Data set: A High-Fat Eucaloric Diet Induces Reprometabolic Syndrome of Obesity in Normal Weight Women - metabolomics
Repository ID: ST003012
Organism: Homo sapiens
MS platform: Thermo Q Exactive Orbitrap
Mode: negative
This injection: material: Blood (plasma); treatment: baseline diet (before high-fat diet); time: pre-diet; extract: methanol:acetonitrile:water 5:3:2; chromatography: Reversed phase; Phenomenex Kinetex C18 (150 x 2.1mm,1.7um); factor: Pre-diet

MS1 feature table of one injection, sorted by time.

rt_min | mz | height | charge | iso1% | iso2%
1.80 | 216.089 | 4.6e4 | - | - | -
1.80 | 153.066 | 4.1e4 | - | - | -
1.80 | 150.961 | 3.8e4 | - | - | -
1.80 | 547.150 | 3.1e4 | - | - | -
1.80 | 227.041 | 2.8e5 | - | - | -
1.80 | 213.149 | 2.6e5 | - | - | -
1.80 | 154.946 | 2.3e5 | - | - | -
1.80 | 95.979 | 2.1e5 | - | - | -
1.80 | 362.970 | 1.8e5 | - | - | -
1.80 | 289.184 | 1.5e5 | - | - | -
1.80 | 282.208 | 1.4e5 | - | - | -
1.80 | 190.954 | 9.3e4 | - | - | -
1.80 | 254.961 | 8.5e4 | - | - | -
1.80 | 163.967 | 6.9e4 | - | - | -
1.80 | 197.154 | 6.8e4 | - | - | -
1.80 | 127.075 | 6.0e4 | - | - | -
1.80 | 211.170 | 4.3e4 | - | - | -
1.81 | 76.968 | 3.2e5 | - | - | -
1.81 | 235.101 | 2.7e5 | - | - | -
1.81 | 152.977 | 2.1e5 | - | - | -
1.81 | 183.175 | 1.7e5 | - | - | -
1.81 | 159.084 | 1.6e5 | - | - | -
1.81 | 269.132 | 1.5e5 | - | - | -
1.81 | 174.954 | 1.4e5 | - | - | -
1.81 | 240.945 | 1.4e5 | - | - | -
1.81 | 138.909 | 1.3e5 | - | - | -
1.81 | 219.088 | 7.3e4 | - | - | -
1.81 | 249.153 | 6.4e4 | - | - | -
1.81 | 126.055 | 5.5e4 | - | - | -
1.81 | 79.029 | 4.6e4 | - | - | -
1.81 | 137.071 | 3.4e4 | - | - | -
1.81 | 157.068 | 3.2e5 | - | - | -
1.81 | 447.135 | 2.4e5 | - | - | -
1.81 | 227.165 | 1.8e5 | - | - | -
1.81 | 221.085 | 1.4e5 | - | - | -
1.81 | 229.181 | 1.4e5 | - | - | -
1.81 | 156.920 | 1.2e5 | - | - | -
1.81 | 116.923 | 1.0e5 | - | - | -
1.81 | 343.995 | 1.0e5 | - | - | -
1.81 | 165.077 | 8.4e4 | - | - | -
1.81 | 303.200 | 7.2e4 | - | - | -
1.81 | 141.985 | 7.1e4 | - | - | -
1.81 | 176.082 | 5.7e4 | - | - | -
1.81 | 215.009 | 5.5e4 | - | - | -
1.81 | 285.208 | 3.9e4 | - | - | -
1.82 | 412.967 | 1.9e5 | - | - | -
1.82 | 114.935 | 1.0e5 | - | - | -
1.82 | 108.005 | 4.7e4 | - | - | -
1.82 | 219.106 | 4.7e4 | - | - | -
1.82 | 168.951 | 4.5e4 | - | - | -
1.83 | 171.138 | 4.2e5 | 1 | 11 | -
1.83 | 71.012 | 2.2e5 | - | - | -
1.83 | 91.002 | 2.2e5 | - | - | -
1.83 | 93.000 | 1.8e5 | - | - | -
1.83 | 218.950 | 1.2e5 | - | - | -
1.83 | 197.190 | 1.1e5 | - | - | -
1.83 | 158.118 | 5.9e4 | - | - | -
1.83 | 481.281 | 5.0e4 | - | - | -
1.83 | 177.094 | 2.5e5 | - | - | -
1.83 | 87.044 | 2.1e5 | - | - | -
1.83 | 216.853 | 1.4e5 | - | - | -
1.83 | 241.181 | 1.4e5 | - | - | -
1.83 | 241.057 | 1.2e5 | - | - | -
1.83 | 206.897 | 1.1e5 | - | - | -
1.83 | 348.001 | 9.5e4 | - | - | -
1.83 | 217.062 | 9.1e4 | - | - | -
1.83 | 74.989 | 8.4e4 | - | - | -
1.83 | 287.063 | 7.8e4 | - | - | -
1.83 | 193.090 | 6.6e4 | - | - | -
1.83 | 164.964 | 4.8e4 | - | - | -
1.84 | 128.034 | 2.5e5 | - | - | -
1.84 | 161.063 | 1.1e5 | - | - | -
1.84 | 156.000 | 9.4e4 | - | - | -
1.84 | 317.216 | 6.1e4 | - | - | -
1.84 | 211.206 | 5.8e4 | - | - | -
1.84 | 196.946 | 5.7e4 | - | - | -
1.84 | 99.007 | 5.0e4 | - | - | -
1.84 | 92.032 | 4.6e4 | - | - | -
1.84 | 159.102 | 4.6e4 | - | - | -
1.84 | 135.970 | 3.4e5 | - | - | -
1.84 | 132.922 | 9.5e4 | - | - | -
1.84 | 85.028 | 8.7e4 | - | - | -
1.84 | 172.040 | 8.4e4 | - | - | -
1.84 | 190.050 | 6.1e4 | - | - | -
1.84 | 149.060 | 5.6e4 | - | - | -
1.85 | 223.101 | 3.8e5 | - | - | -
1.85 | 89.023 | 3.6e5 | - | - | -
1.85 | 291.110 | 2.3e5 | - | - | -
1.85 | 195.905 | 1.7e5 | - | - | -
1.85 | 237.116 | 1.7e5 | - | - | -
1.85 | 243.197 | 1.5e5 | - | - | -
1.85 | 434.991 | 1.3e5 | - | - | -
1.85 | 118.917 | 1.3e5 | - | - | -
1.85 | 277.034 | 1.2e5 | - | - | -
1.85 | 361.063 | 9.5e4 | - | - | -
1.85 | 262.059 | 9.2e4 | - | - | -
1.85 | 263.056 | 7.8e4 | - | - | -
1.85 | 136.990 | 7.4e4 | - | - | -
1.85 | 382.049 | 6.7e4 | - | - | -
1.85 | 115.039 | 3.2e5 | - | - | -
1.85 | 323.039 | 2.5e5 | - | - | -
1.85 | 101.023 | 2.0e5 | - | - | -
1.85 | 185.154 | 1.7e5 | - | - | -
1.85 | 118.931 | 1.7e5 | - | - | -
1.85 | 436.989 | 1.4e5 | - | - | -
1.85 | 184.915 | 1.3e5 | - | - | -
1.85 | 116.931 | 1.3e5 | - | - | -
1.85 | 360.066 | 1.3e5 | - | - | -
1.85 | 209.085 | 1.1e5 | - | - | -
1.85 | 380.051 | 1.1e5 | - | - | -
1.85 | 269.212 | 1.1e5 | - | - | -
1.85 | 435.020 | 1.0e5 | - | - | -
1.85 | 255.196 | 9.8e4 | - | - | -
1.85 | 155.082 | 9.6e4 | - | - | -
1.85 | 389.069 | 9.3e4 | - | - | -
1.85 | 297.037 | 7.8e4 | - | - | -
1.85 | 431.048 | 7.5e4 | - | - | -
1.85 | 378.996 | 7.4e4 | - | - | -
1.85 | 399.005 | 7.4e4 | - | - | -
1.85 | 192.911 | 7.3e4 | - | - | -
1.85 | 337.001 | 6.5e4 | - | - | -
1.85 | 272.884 | 6.2e4 | - | - | -
1.85 | 389.015 | 6.2e4 | - | - | -
1.85 | 277.058 | 5.3e4 | - | - | -
1.85 | 256.847 | 5.1e4 | - | - | -
1.85 | 313.239 | 4.6e4 | - | - | -
1.86 | 101.059 | 2.9e5 | - | - | -
1.86 | 353.032 | 2.3e5 | - | - | -
1.86 | 375.053 | 2.2e5 | - | - | -
1.86 | 99.924 | 1.9e5 | - | - | -
1.86 | 353.071 | 1.8e5 | - | - | -
1.86 | 329.047 | 1.6e5 | - | - | -
1.86 | 194.988 | 1.6e5 | - | - | -
1.86 | 143.070 | 1.5e5 | - | - | -
1.86 | 174.055 | 1.2e5 | - | - | -
1.86 | 162.019 | 1.2e5 | - | - | -
1.86 | 355.029 | 1.1e5 | - | - | -
1.86 | 337.055 | 9.2e4 | - | - | -
1.86 | 482.262 | 9.2e4 | - | - | -
1.86 | 416.981 | 9.1e4 | - | - | -
1.86 | 391.027 | 7.6e4 | - | - | -
1.86 | 156.998 | 7.0e4 | - | - | -
1.86 | 196.901 | 5.8e4 | - | - | -
1.86 | 144.972 | 4.8e4 | - | - | -
1.86 | 343.140 | 2.5e5 | - | - | -
1.86 | 383.007 | 2.0e5 | - | - | -
1.86 | 446.140 | 1.7e5 | - | - | -
1.86 | 163.079 | 1.5e5 | - | - | -
1.86 | 329.234 | 9.5e4 | - | - | -
1.86 | 209.004 | 9.4e4 | - | - | -
1.86 | 113.023 | 8.5e4 | - | - | -
1.86 | 279.049 | 8.4e4 | - | - | -
1.86 | 383.061 | 8.3e4 | - | - | -
1.86 | 289.077 | 7.2e4 | - | - | -
1.86 | 426.999 | 7.2e4 | - | - | -
1.86 | 269.070 | 7.0e4 | - | - | -
1.86 | 389.237 | 6.5e4 | - | - | -
1.86 | 303.073 | 6.5e4 | - | - | -
1.86 | 257.212 | 5.8e4 | - | - | -
1.86 | 161.082 | 5.4e4 | - | - | -
1.86 | 92.973 | 5.4e4 | - | - | -
1.86 | 180.077 | 4.6e4 | - | - | -
1.87 | 281.089 | 3.6e5 | - | - | -
1.87 | 359.011 | 3.4e5 | 1 | 25 | -
1.87 | 297.135 | 3.3e5 | - | - | -
1.87 | 381.048 | 3.1e5 | - | - | -
1.87 | 321.027 | 3.0e5 | - | - | -
1.87 | 134.957 | 2.3e5 | - | - | -
1.87 | 357.156 | 1.9e5 | - | - | -
1.87 | 521.119 | 1.7e5 | 1 | 44 | -
1.87 | 423.028 | 1.0e5 | - | - | -
1.87 | 249.116 | 8.9e4 | - | - | -
1.87 | 397.022 | 8.1e4 | - | - | -
1.87 | 122.974 | 7.2e4 | - | - | -
1.87 | 253.217 | 6.6e4 | - | - | -
1.87 | 413.190 | 5.5e4 | - | - | -
1.87 | 358.014 | 5.3e4 | - | - | -
1.87 | 563.075 | 5.3e4 | - | - | -
1.88 | 87.007 | 3.4e5 | - | - | -
1.88 | 505.233 | 3.4e5 | 1 | 23 | -
1.88 | 276.054 | 3.0e5 | - | - | -
1.88 | 152.967 | 2.8e5 | - | - | -
1.88 | 129.054 | 2.8e5 | - | - | -
1.88 | 222.066 | 2.3e5 | - | - | -
1.88 | 381.103 | 1.7e5 | - | - | -
1.88 | 71.271 | 1.6e5 | - | - | -
1.88 | 74.775 | 1.3e5 | - | - | -
1.88 | 243.078 | 1.2e5 | - | - | -
1.88 | 369.045 | 9.8e4 | - | - | -
1.88 | 198.931 | 9.6e4 | - | - | -
1.88 | 329.109 | 8.6e4 | - | - | -
1.88 | 99.044 | 8.2e4 | - | - | -
1.88 | 450.994 | 8.1e4 | - | - | -
1.88 | 65.141 | 7.9e4 | - | - | -
1.88 | 489.147 | 7.5e4 | - | - | -
1.88 | 111.044 | 7.2e4 | - | - | -
1.88 | 309.153 | 6.9e4 | - | - | -
1.88 | 66.643 | 6.7e4 | - | - | -
1.88 | 540.309 | 5.6e4 | - | - | -
1.88 | 116.971 | 5.1e4 | - | - | -
1.88 | 223.020 | 4.5e4 | - | - | -
1.88 | 155.004 | 4.5e4 | - | - | -
1.88 | 84.021 | 4.5e4 | - | - | -
1.88 | 425.131 | 2.2e5 | - | - | -
1.88 | 76.967 | 2.0e5 | - | - | -
1.88 | 243.071 | 1.5e5 | - | - | -
1.88 | 142.050 | 1.2e5 | - | - | -
1.88 | 268.072 | 9.1e4 | - | - | -
1.88 | 115.006 | 8.9e4 | - | - | -
1.88 | 203.056 | 6.3e4 | - | - | -
1.88 | 112.050 | 5.2e4 | - | - | -
1.89 | 73.028 | 2.9e5 | - | - | -
1.89 | 215.165 | 2.6e5 | - | - | -
1.89 | 537.238 | 1.3e5 | - | - | -
1.89 | 517.270 | 1.2e5 | - | - | -
1.89 | 794.432 | 1.2e5 | - | - | -
1.89 | 135.044 | 1.2e5 | - | - | -
1.89 | 282.084 | 1.1e5 | - | - | -
1.89 | 219.041 | 1.0e5 | - | - | -
1.89 | 263.133 | 8.7e4 | - | - | -
1.89 | 303.092 | 8.2e4 | - | - | -
1.89 | 383.193 | 6.8e4 | - | - | -
1.89 | 167.107 | 6.8e4 | - | - | -
1.89 | 397.077 | 6.6e4 | - | - | -
1.89 | 197.191 | 6.2e4 | - | - | -
1.89 | 210.962 | 5.3e4 | - | - | -
1.89 | 125.054 | 4.3e4 | - | - | -
1.89 | 367.087 | 2.4e5 | - | - | -
1.89 | 357.014 | 2.3e5 | - | - | -
1.89 | 324.094 | 1.6e5 | - | - | -
1.89 | 595.495 | 1.6e5 | - | - | -
1.89 | 223.046 | 1.1e5 | - | - | -
1.89 | 588.331 | 1.0e5 | - | - | -
1.89 | 213.186 | 9.0e4 | - | - | -
1.89 | 268.113 | 6.2e4 | - | - | -
1.90 | 276.058 | 1.6e5 | - | - | -
1.90 | 122.023 | 6.3e4 | - | - | -
1.90 | 248.080 | 3.4e5 | 2 | 33 | -
1.90 | 619.290 | 1.9e5 | - | - | -
1.90 | 321.174 | 1.2e5 | - | - | -
1.90 | 595.290 | 9.5e4 | - | - | -
1.90 | 734.411 | 9.1e4 | - | - | -
1.90 | 105.018 | 7.4e4 | - | - | -
1.90 | 254.151 | 6.9e4 | - | - | -
1.90 | 313.239 | 5.2e4 | - | - | -
1.91 | 279.164 | 3.5e5 | - | - | -
1.91 | 551.254 | 2.2e5 | 1 | 45 | -
1.91 | 780.416 | 2.0e5 | 1 | 37 | -
1.91 | 182.988 | 1.7e5 | - | - | -
1.91 | 452.279 | 1.7e5 | - | - | -
1.91 | 116.932 | 1.2e5 | - | - | -
1.91 | 323.169 | 6.8e4 | - | - | -
1.91 | 291.200 | 4.2e5 | 1 | 25 | -
1.91 | 136.890 | 3.4e5 | - | - | -
1.91 | 211.046 | 2.4e5 | - | - | -
1.91 | 297.066 | 2.2e5 | - | - | -
1.91 | 134.024 | 2.2e5 | - | - | -
1.91 | 166.040 | 1.3e5 | - | - | -
1.91 | 135.894 | 1.2e5 | - | - | -
1.91 | 183.012 | 1.0e5 | - | - | -
1.91 | 127.039 | 9.3e4 | - | - | -
1.91 | 167.037 | 9.2e4 | - | - | -
1.91 | 580.363 | 8.5e4 | - | - | -
1.91 | 155.107 | 8.4e4 | - | - | -
1.91 | 194.103 | 7.9e4 | - | - | -
1.91 | 378.242 | 7.9e4 | - | - | -
1.92 | 138.018 | 3.1e5 | - | - | -
1.92 | 243.160 | 2.6e5 | - | - | -
1.92 | 421.187 | 2.3e5 | - | - | -
1.92 | 435.203 | 1.8e5 | - | - | -
1.92 | 253.093 | 1.7e5 | - | - | -
1.92 | 329.013 | 9.2e4 | - | - | -
1.92 | 261.026 | 5.0e4 | - | - | -
1.92 | 253.145 | 4.9e4 | - | - | -
1.92 | 353.201 | 4.0e5 | - | - | -
1.92 | 556.326 | 3.9e5 | 1 | 35 | -
1.92 | 313.049 | 1.9e5 | - | - | -
1.92 | 172.040 | 1.8e5 | - | - | -
1.92 | 297.244 | 1.4e5 | - | - | -
1.92 | 275.093 | 9.2e4 | - | - | -
1.92 | 215.010 | 9.0e4 | - | - | -
1.92 | 459.182 | 6.1e4 | - | - | -
1.93 | 724.420 | 3.0e5 | 1 | 42 | -
1.93 | 397.227 | 1.9e5 | - | - | -
1.93 | 175.076 | 1.7e5 | - | - | -
1.93 | 223.028 | 1.3e5 | - | - | -
1.93 | 241.039 | 1.1e5 | - | - | -
1.93 | 365.062 | 7.6e4 | - | - | -
1.93 | 208.119 | 6.7e4 | - | - | -
1.93 | 156.920 | 5.3e4 | - | - | -
1.93 | 327.064 | 4.5e4 | - | - | -
1.93 | 613.265 | 4.2e4 | - | - | -
1.94 | 421.225 | 2.4e5 | - | - | -
1.94 | 173.060 | 2.4e5 | - | - | -
1.94 | 305.216 | 1.8e5 | - | - | -
1.94 | 269.080 | 1.7e5 | - | - | -
1.94 | 480.310 | 1.6e5 | - | - | -
1.94 | 156.066 | 1.4e5 | - | - | -
1.94 | 202.063 | 1.4e5 | - | - | -
1.94 | 184.052 | 1.2e5 | - | - | -
1.94 | 271.229 | 1.1e5 | - | - | -
1.94 | 323.190 | 1.1e5 | - | - | -
1.94 | 313.070 | 1.0e5 | - | - | -
1.94 | 155.070 | 9.2e4 | - | - | -
1.94 | 305.033 | 7.3e4 | - | - | -
1.94 | 305.161 | 6.6e4 | - | - | -
1.94 | 624.314 | 6.6e4 | - | - | -
1.94 | 127.075 | 6.4e4 | - | - | -
1.94 | 449.256 | 5.8e4 | - | - | -
1.94 | 596.498 | 5.5e4 | - | - | -
1.94 | 157.068 | 5.3e4 | - | - | -
1.94 | 100.932 | 3.7e5 | - | - | -
1.94 | 162.099 | 2.0e5 | - | - | -
1.94 | 136.039 | 8.8e4 | - | - | -
1.94 | 299.260 | 8.1e4 | - | - | -
1.94 | 141.070 | 5.6e4 | - | - | -
1.95 | 720.897 | 1.1e5 | 2 | 93 | -
1.95 | 125.023 | 4.5e4 | - | - | -
1.95 | 329.197 | 4.4e4 | - | - | -
1.95 | 786.530 | 2.2e5 | 1 | 48 | -
1.95 | 313.115 | 1.7e5 | - | - | -
1.95 | 612.262 | 1.2e5 | - | - | -
1.95 | 367.216 | 1.0e5 | - | - | -
1.95 | 92.727 | 1.0e5 | - | - | -
1.95 | 748.421 | 6.4e4 | - | - | -
1.95 | 761.582 | 5.7e4 | - | - | -
1.95 | 98.035 | 5.6e4 | - | - | -
1.96 | 165.091 | 2.6e5 | - | - | -
1.96 | 144.922 | 2.3e5 | - | - | -
1.96 | 151.039 | 1.0e5 | - | - | -
1.96 | 117.054 | 7.4e4 | - | - | -
1.96 | 303.200 | 7.2e4 | - | - | -
1.96 | 530.302 | 6.2e4 | - | - | -
1.96 | 251.113 | 4.8e4 | - | - | -
1.96 | 476.279 | 4.4e5 | 1 | 25 | -
1.96 | 297.120 | 4.1e5 | 1 | 10 | -
1.96 | 608.319 | 2.6e5 | 1 | 34 | -
1.96 | 337.206 | 2.2e5 | - | - | -
1.96 | 407.208 | 2.2e5 | - | - | -
1.96 | 622.335 | 1.6e5 | 1 | 29 | -
1.96 | 201.149 | 1.6e5 | - | - | -
1.96 | 307.195 | 1.5e5 | - | - | -
1.96 | 115.919 | 1.3e5 | - | - | -
1.96 | 810.530 | 1.1e5 | 1 | 48 | -
1.96 | 500.279 | 1.1e5 | 1 | 43 | -
1.96 | 636.351 | 1.1e5 | - | - | -
1.96 | 602.347 | 9.7e4 | - | - | -
1.96 | 856.512 | 9.2e4 | 1 | 53 | -
1.96 | 183.102 | 9.1e4 | - | - | -
1.96 | 149.060 | 5.0e4 | - | - | -
1.96 | 206.897 | 3.8e4 | - | - | -
1.97 | 208.105 | 2.5e5 | - | - | -
1.97 | 419.248 | 1.3e5 | - | - | -
1.97 | 802.561 | 1.3e5 | 1 | 54 | -
1.97 | 524.279 | 9.3e4 | - | - | -
1.97 | 295.086 | 6.8e4 | - | - | -
1.97 | 284.104 | 6.5e4 | - | - | -
1.97 | 747.567 | 5.8e4 | - | - | -
1.97 | 524.299 | 5.7e4 | - | - | -
1.97 | 92.839 | 5.5e4 | - | - | -
1.97 | 238.098 | 5.3e4 | - | - | -
1.97 | 664.383 | 4.3e4 | - | - | -
1.97 | 101.932 | 4.0e4 | - | - | -
1.97 | 150.001 | 2.9e5 | - | - | -
1.97 | 213.149 | 2.7e5 | - | - | -
1.97 | 638.369 | 5.9e4 | - | - | -
1.97 | 131.070 | 5.8e4 | - | - | -
1.98 | 333.208 | 3.5e5 | 1 | 25 | -
1.98 | 199.133 | 2.1e5 | - | - | -
1.98 | 381.232 | 8.0e4 | - | - | -
1.98 | 351.221 | 5.7e4 | - | - | -
1.98 | 353.216 | 5.2e4 | - | - | -
1.98 | 371.084 | 4.7e4 | - | - | -
1.98 | 313.166 | 3.6e4 | - | - | -
1.99 | 293.176 | 3.5e5 | - | - | -
1.99 | 604.363 | 1.0e5 | - | - | -
1.99 | 590.347 | 8.4e4 | - | - | -
1.99 | 343.071 | 6.8e4 | - | - | -
1.99 | 886.554 | 5.8e4 | - | - | -
1.99 | 554.303 | 5.5e4 | - | - | -
1.99 | 425.258 | 5.1e4 | - | - | -
1.99 | 652.384 | 5.1e4 | - | - | -
1.99 | 580.326 | 2.2e5 | - | - | -
1.99 | 283.192 | 2.2e5 | 1 | 23 | -
1.99 | 566.336 | 2.0e5 | - | - | -
1.99 | 277.145 | 1.3e5 | - | - | -
1.99 | 321.211 | 8.9e4 | - | - | -
1.99 | 373.242 | 7.5e4 | - | - | -
1.99 | 225.113 | 5.9e4 | - | - | -
1.99 | 357.087 | 5.0e4 | - | - | -
1.99 | 419.230 | 4.9e4 | - | - | -
2.00 | 257.176 | 1.4e5 | - | - | -
2.00 | 152.034 | 1.3e5 | - | - | -
2.00 | 473.283 | 1.9e5 | - | - | -
2.00 | 116.924 | 8.4e4 | - | - | -
2.00 | 206.897 | 3.8e4 | - | - | -
2.00 | 136.990 | 3.2e4 | - | - | -
2.01 | 632.319 | 2.6e5 | 1 | 30 | -
2.01 | 504.310 | 1.0e5 | - | - | -
2.01 | 433.263 | 7.8e4 | - | - | -
